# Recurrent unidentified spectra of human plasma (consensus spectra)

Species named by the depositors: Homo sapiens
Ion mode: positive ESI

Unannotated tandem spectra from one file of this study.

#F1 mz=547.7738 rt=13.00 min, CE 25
+++ (> 30 %): [547.7735 538.7684]
++ (5–30 %): [539.7686 539.2685 530.5284 491.2320 264.2685]
+ (≤ 5 %): [529.5167 491.7326 483.7538 483.2527 482.7264 482.2260 229.1546 104.1071 89.0598 86.0967 70.0653]

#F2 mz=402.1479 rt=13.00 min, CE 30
+++ (> 30 %): [402.1483 383.3307 375.1701 345.1358 316.1234 235.1078 231.0539 133.0859 120.0808 89.0598]
++ (5–30 %): [357.1600 271.1003 204.9786 95.0855 88.0393 86.0964 80.9478 72.0808]

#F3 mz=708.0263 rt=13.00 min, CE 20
+++ (> 30 %): [708.0256 229.1549 129.1026]
++ (5–30 %): [687.0280 686.6935]
+ (≤ 5 %): [702.3555 687.3592 358.1972 315.1818 298.1558 230.1583 132.1021 130.1059 84.0812 70.0654]

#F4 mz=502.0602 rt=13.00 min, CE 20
+++ (> 30 %): [502.0602]
++ (5–30 %): [499.0607 498.8586 498.6580 498.4583 490.7182 490.2170 489.6619 489.4616 489.2606 472.2605 440.2440 439.9109 397.1921 332.6631 129.1023 86.0965 70.0653]

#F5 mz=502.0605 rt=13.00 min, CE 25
+++ (> 30 %): [502.0599 490.7180 490.2164 458.2174 397.1919 129.1024 86.0967 70.0654]
++ (5–30 %): [489.2600 472.2615 458.7192 375.8597 352.7077 332.6633 310.1631 240.1343 102.0551 84.0811]

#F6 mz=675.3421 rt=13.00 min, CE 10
+++ (> 30 %): [675.3419]
+ (≤ 5 %): [669.3379 644.8664 473.7183 251.1501]

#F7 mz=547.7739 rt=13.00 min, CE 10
+++ (> 30 %): [547.7736]
+ (≤ 5 %): [538.7622 507.0988 157.0836]

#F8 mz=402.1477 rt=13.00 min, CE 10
+++ (> 30 %): [402.1465]
+ (≤ 5 %): [385.2419 383.3299 378.9792 378.8583 361.0095 360.9652 360.9278 323.0793 120.0804]

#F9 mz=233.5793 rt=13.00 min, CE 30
+++ (> 30 %): [227.0591 184.0733 86.0965]
++ (5–30 %): [228.9611 216.1231 210.9507 209.0485 199.0643 189.0434 181.0261 171.0328 124.9998 120.0807 104.1070 84.9598 67.0543 60.0808 56.9648]

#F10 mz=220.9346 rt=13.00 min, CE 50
+++ (> 30 %): [174.9849 56.9647 55.9343]
++ (5–30 %): [198.0008 175.0278 134.0124 116.0019 114.9715 105.0697 102.9701 97.9913 91.0541 90.9476 84.9596 72.9370 55.0541]
+ (≤ 5 %): [108.9580 79.0540]

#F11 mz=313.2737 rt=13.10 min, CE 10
+++ (> 30 %): [313.2736]
+ (≤ 5 %): [248.9005 230.8898]

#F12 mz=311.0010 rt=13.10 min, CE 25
+++ (> 30 %): [264.9688 182.9962 164.9856]
++ (5–30 %): [288.9283 282.9793 246.9581 208.0279 206.0122 203.0224 201.0068 185.0118 167.0013]
+ (≤ 5 %): [247.0260]

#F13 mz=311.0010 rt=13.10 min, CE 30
+++ (> 30 %): [185.0118 182.9962 164.9855]
++ (5–30 %): [288.9284 264.9688 203.0224 201.0068 167.0012 56.9643]
+ (≤ 5 %): [247.0261]

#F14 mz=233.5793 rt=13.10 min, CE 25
+++ (> 30 %): [228.9612 227.0590 210.9506 184.0733 86.0966]
++ (5–30 %): [216.1230 215.0890 189.0434 181.0260 168.9462 151.9769 146.9964 124.9998 120.0809 109.1013 104.1071 84.9598 67.0544]

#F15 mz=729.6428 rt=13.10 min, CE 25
+++ (> 30 %): [627.0052 455.7523 428.2500 420.2340 228.1336 201.1226 197.1277 173.1277 169.1327 72.0800 70.0643]
++ (5–30 %): [627.3382 626.6708 456.2539 325.2230 300.1911 296.1960 254.1493]

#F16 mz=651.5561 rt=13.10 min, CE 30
+++ (> 30 %): [203.1027 120.0809 70.0653]
++ (5–30 %): [256.0928 217.0820 204.1064 199.0715 185.0922 145.0609 127.0504 121.0842 117.0660 110.0715 102.0552 99.0554 86.0966]
+ (≤ 5 %): [350.1709 84.0445]

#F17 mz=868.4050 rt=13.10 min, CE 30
+++ (> 30 %): [203.1028 70.0655]
++ (5–30 %): [350.1711 256.0929 204.1065 145.0610 127.0504 120.0810 102.0552]
+ (≤ 5 %): [110.0716]

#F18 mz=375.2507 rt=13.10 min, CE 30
+++ (> 30 %): [375.2506]
+ (≤ 5 %): [335.1662 333.8518 311.1888 286.0419 251.1248 250.9380 249.1088 240.9097 232.9274 229.1424 206.9276 146.9806 90.9750 82.9433 80.9464 72.0792 70.0635]

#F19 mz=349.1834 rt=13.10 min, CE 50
+++ (> 30 %): [349.1831 84.9584]
++ (5–30 %): [276.8757 258.8649 192.9097 176.9374 120.9795 102.9691 82.9434 80.9463 70.0636 56.9634]
+ (≤ 5 %): [285.8528 270.8656 226.8928 210.9202 193.9175 175.9069]

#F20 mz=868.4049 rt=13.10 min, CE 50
+++ (> 30 %): [120.0811 110.0716 70.0655]
++ (5–30 %): [203.1029 199.0717 155.0818 145.0611 143.1182 129.1026 127.0505 102.0553 99.0557 86.0968 84.0812 84.0448]
+ (≤ 5 %): [268.1659 256.0932 235.1192]

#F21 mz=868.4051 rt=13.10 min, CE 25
+++ (> 30 %): [203.1029]
++ (5–30 %): [350.1711 256.0929 204.1065 120.0811 102.0553 70.0655]
+ (≤ 5 %): [145.0611]

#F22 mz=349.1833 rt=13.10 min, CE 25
+++ (> 30 %): [349.1831]
+ (≤ 5 %): [175.0338]

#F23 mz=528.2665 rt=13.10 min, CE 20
+++ (> 30 %): [411.1872 282.1448 201.0870]
++ (5–30 %): [412.1900 383.1924 318.1659 300.1554 254.1498 247.1288 229.1184 202.0908 102.0552]
+ (≤ 5 %): [229.1545]

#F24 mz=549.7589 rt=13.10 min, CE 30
+++ (> 30 %): [120.0810]
++ (5–30 %): [385.2080 280.1294 276.1709 263.1028 187.0714 166.0864 129.1024 121.0843 102.0552 87.0556 86.0967 84.0810]
+ (≤ 5 %): [391.1978 328.1294 246.0762]

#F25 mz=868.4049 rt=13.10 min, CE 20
+++ (> 30 %): [203.1028]
++ (5–30 %): [868.4046 350.1712 204.1066 120.0811 70.0655]
+ (≤ 5 %): [256.0930]

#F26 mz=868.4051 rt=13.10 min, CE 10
+++ (> 30 %): [868.4047]
++ (5–30 %): [203.1028]
+ (≤ 5 %): [350.1708 104.1070]

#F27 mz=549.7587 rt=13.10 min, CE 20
+++ (> 30 %): [166.0864 120.0810]
++ (5–30 %): [549.7585 527.2482 504.2815 409.1717 385.2081 280.1293 276.1707 263.1027 129.1024 121.0843 102.0551 87.0555 86.0967]
+ (≤ 5 %): [505.2860 167.0898 84.0809]

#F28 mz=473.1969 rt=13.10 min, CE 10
+++ (> 30 %): [473.1968]

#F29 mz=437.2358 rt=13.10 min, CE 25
+++ (> 30 %): [437.2355]
+ (≤ 5 %): [178.2300 70.0650]

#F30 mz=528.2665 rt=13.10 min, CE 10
+++ (> 30 %): [528.2661 411.1873]
++ (5–30 %): [510.2561 412.1901 318.1659 247.1290 201.0871]
+ (≤ 5 %): [282.1449]
